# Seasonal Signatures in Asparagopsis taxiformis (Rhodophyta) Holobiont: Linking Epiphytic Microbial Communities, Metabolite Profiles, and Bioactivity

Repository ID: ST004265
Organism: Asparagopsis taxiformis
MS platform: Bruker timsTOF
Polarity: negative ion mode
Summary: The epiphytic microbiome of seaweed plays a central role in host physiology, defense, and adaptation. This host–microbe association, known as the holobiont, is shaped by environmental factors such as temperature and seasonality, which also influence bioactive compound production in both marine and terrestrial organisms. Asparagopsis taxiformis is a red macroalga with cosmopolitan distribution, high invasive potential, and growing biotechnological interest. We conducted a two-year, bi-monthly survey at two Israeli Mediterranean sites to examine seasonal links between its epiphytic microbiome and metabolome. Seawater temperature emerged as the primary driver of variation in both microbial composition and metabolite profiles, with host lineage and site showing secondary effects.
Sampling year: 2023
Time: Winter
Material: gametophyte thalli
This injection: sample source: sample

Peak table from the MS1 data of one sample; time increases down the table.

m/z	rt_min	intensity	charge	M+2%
833.677	11.15	2.5e3	-	-
144.965	11.15	2.2e3	-	-
683.638	11.15	1.8e3	-	-
935.451	11.15	1.8e3	-	-
187.877	11.15	1.6e3	-	-
320.999	11.17	2.3e3	-	-
549.422	11.17	1.5e3	-	-
760.515	11.17	1.4e3	-	-
861.573	11.20	2.2e3	-	-
847.557	11.20	1.6e3	-	-
798.555	11.20	1.5e3	-	-
236.106	11.22	1.3e3	-	-
352.205	11.22	1.2e3	-	-
172.911	11.27	1.9e3	-	-
131.944	11.27	1.5e3	-	-
332.296	11.32	2.4e3	-	-
666.303	11.32	2.2e3	-	-
305.003	11.32	2.1e3	-	-
456.270	11.32	1.5e3	-	-
536.295	11.34	2.0e3	-	-
720.295	11.45	2.7e3	-	-
674.288	11.45	2.2e3	-	-
983.594	11.50	2.6e3	-	-
973.565	11.50	1.8e3	-	-
997.430	11.53	2.0e3	-	-
973.385	11.53	1.6e3	-	-
197.902	11.55	1.3e3	-	-
376.856	11.57	1.9e3	-	-
234.921	11.57	1.8e3	-	-
199.897	11.57	1.8e3	-	-
811.557	11.59	1.6e3	-	-
239.912	11.61	1.7e3	-	-
378.852	11.64	1.8e3	-	-
298.879	11.66	2.2e3	-	-
300.875	11.66	2.0e3	-	-
384.836	11.66	1.7e3	-	-
202.891	11.66	1.6e3	-	-
176.885	11.66	1.5e3	-	-
360.840	11.68	2.3e3	-	-
156.944	11.68	1.7e3	-	-
382.842	11.68	1.7e3	-	-
174.954	11.68	1.7e3	-	-
217.854	11.70	2.0e3	-	-
420.972	11.70	1.8e3	-	-
279.871	11.70	1.7e3	-	-
358.845	11.70	1.4e3	-	-
322.877	11.70	1.4e3	-	-
438.818	11.72	1.8e3	-	-
160.935	11.72	1.5e3	-	-
184.863	11.72	1.3e3	-	-
180.842	11.74	2.2e3	-	-
178.844	11.78	1.6e3	-	-
100.926	11.80	1.4e3	-	-
196.869	11.82	2.6e3	-	-
134.973	11.82	2.2e3	-	-
304.859	11.87	1.1e3	-	-
180.926	11.91	2.2e3	-	-
116.972	11.93	2.1e3	-	-
302.834	11.93	1.4e3	-	-
458.827	11.94	2.3e3	-	-
215.838	11.94	1.3e3	-	-
429.214	11.96	2.0e3	-	-
288.888	11.98	1.4e3	-	-
238.871	12.00	1.9e3	-	-
498.820	12.00	1.8e3	-	-
240.871	12.02	2.6e3	-	-
242.874	12.02	1.4e3	-	-
237.871	12.06	2.0e3	-	-
562.769	12.06	2.0e3	-	-
162.894	12.06	2.0e3	-	-
159.894	12.06	1.7e3	-	-
496.796	12.08	2.1e3	-	-
132.924	12.08	1.3e3	-	-
339.003	12.08	1.3e3	-	-
239.871	12.08	1.2e3	-	-
244.906	12.11	2.4e3	-	-
234.872	12.11	1.8e3	-	-
580.813	12.11	1.7e3	-	-
423.818	12.11	1.4e3	-	-
579.813	12.13	2.0e3	-	-
522.807	12.14	2.3e3	-	-
632.794	12.14	2.1e3	-	-
428.837	12.14	1.9e3	-	-
408.856	12.16	1.9e3	-	-
628.771	12.16	1.6e3	-	-
428.860	12.16	1.5e3	-	-
273.884	12.16	1.4e3	-	-
685.777	12.16	1.3e3	-	-
620.786	12.16	1.2e3	-	-
401.871	12.18	2.7e3	-	-
417.861	12.18	2.4e3	-	-
246.943	12.18	2.3e3	-	-
556.798	12.18	1.3e3	-	-
192.912	12.20	2.7e3	-	-
474.849	12.20	1.7e3	-	-
434.855	12.21	2.5e3	-	-
482.872	12.21	2.0e3	-	-
559.816	12.21	1.8e3	-	-
640.782	12.21	1.7e3	-	-
930.689	12.21	1.7e3	-	-
310.935	12.23	2.4e3	-	-
540.820	12.23	1.9e3	-	-
562.800	12.23	1.8e3	-	-
403.823	12.23	1.4e3	-	-
416.900	12.25	2.5e3	-	-
384.877	12.25	2.4e3	-	-
665.781	12.25	2.0e3	-	-
368.884	12.25	1.4e3	-	-
646.786	12.25	1.2e3	-	-
395.851	12.27	2.0e3	-	-
204.971	12.27	1.9e3	-	-
310.878	12.28	2.7e3	-	-
670.756	12.30	1.1e3	-	-
270.943	12.33	2.1e3	-	-
166.958	12.33	1.6e3	-	-
476.837	12.33	1.5e3	-	-
564.792	12.39	1.4e3	-	-
184.968	12.42	1.4e3	-	-
364.876	12.44	1.4e3	-	-
370.873	12.45	2.4e3	-	-
436.844	12.49	2.5e3	-	-
304.901	12.49	1.6e3	-	-
264.909	12.56	2.3e3	-	-
224.916	12.57	2.3e3	-	-
330.880	12.57	1.6e3	-	-
273.883	12.66	1.4e3	-	-
142.996	12.69	1.4e3	-	-
158.944	12.75	1.2e3	-	-
500.815	12.80	1.4e3	-	-
134.973	12.87	1.2e3	-	-
255.233	12.99	1.6e3	-	-
154.947	13.05	1.4e3	-	-
246.930	13.16	1.3e3	-	-
118.952	13.19	1.4e3	-	-
201.026	13.24	1.9e3	-	-
370.874	13.24	1.1e3	-	-
204.971	13.45	1.5e3	-	-
224.916	13.45	1.2e3	-	-
344.878	13.48	1.6e3	-	-
156.943	13.52	2.0e3	-	-
246.930	13.52	1.3e3	-	-
410.826	13.52	1.3e3	-	-
364.874	13.53	1.6e3	-	-
262.908	13.53	1.5e3	-	-
434.845	13.55	2.8e3	-	-
417.858	13.57	1.6e3	-	-
291.896	13.57	1.4e3	-	-
500.815	13.59	2.2e3	-	-
306.898	13.59	1.9e3	-	-
370.872	13.59	1.4e3	-	-
416.842	13.60	2.5e3	-	-
166.957	13.62	1.7e3	-	-
612.797	13.62	1.4e3	-	-
506.832	13.64	2.4e3	-	-
246.943	13.66	1.5e3	-	-
270.943	13.68	2.0e3	-	-
376.907	13.68	1.8e3	-	-
512.980	13.70	2.0e3	-	-
339.003	13.72	2.5e3	-	-
407.017	13.72	2.4e3	-	-
321.081	13.72	1.8e3	-	-
184.968	13.72	1.3e3	-	-
472.989	13.72	1.3e3	-	-
461.115	13.77	1.7e3	-	-
343.063	13.77	1.4e3	-	-
161.100	13.79	1.5e3	-	-
288.887	13.80	2.7e3	-	-
244.906	13.82	2.5e3	-	-
456.834	13.82	1.6e3	-	-
392.855	13.86	1.4e3	-	-
284.868	13.89	2.8e3	-	-
390.832	13.89	1.8e3	-	-
352.863	13.91	2.4e3	-	-
350.839	13.91	2.2e3	-	-
118.952	13.92	1.6e3	-	-
265.148	13.94	2.3e3	-	-
286.891	13.96	2.4e3	-	-
311.169	14.00	2.7e3	-	-
271.228	14.08	1.3e3	-	-
180.926	14.10	1.5e3	-	-
226.830	14.12	1.6e3	-	-
274.182	14.17	2.4e3	-	-
196.869	14.19	1.4e3	-	-
156.955	14.24	1.7e3	-	-
443.142	14.26	2.1e3	-	-
343.267	14.29	1.8e3	-	-
327.180	14.29	1.4e3	-	-
383.175	14.31	1.5e3	-	-
429.214	14.34	2.0e3	-	-
489.269	14.34	1.5e3	-	-
429.247	14.38	2.8e3	-	-
421.148	14.38	1.7e3	-	-
453.271	14.39	2.0e3	-	-
467.231	14.41	2.6e3	-	-
679.549	14.41	1.9e3	-	-
449.294	14.41	1.7e3	-	-
702.596	14.41	1.5e3	-	-
170.845	14.41	1.4e3	-	-
225.187	14.43	2.1e3	-	-
174.887	14.43	2.0e3	-	-
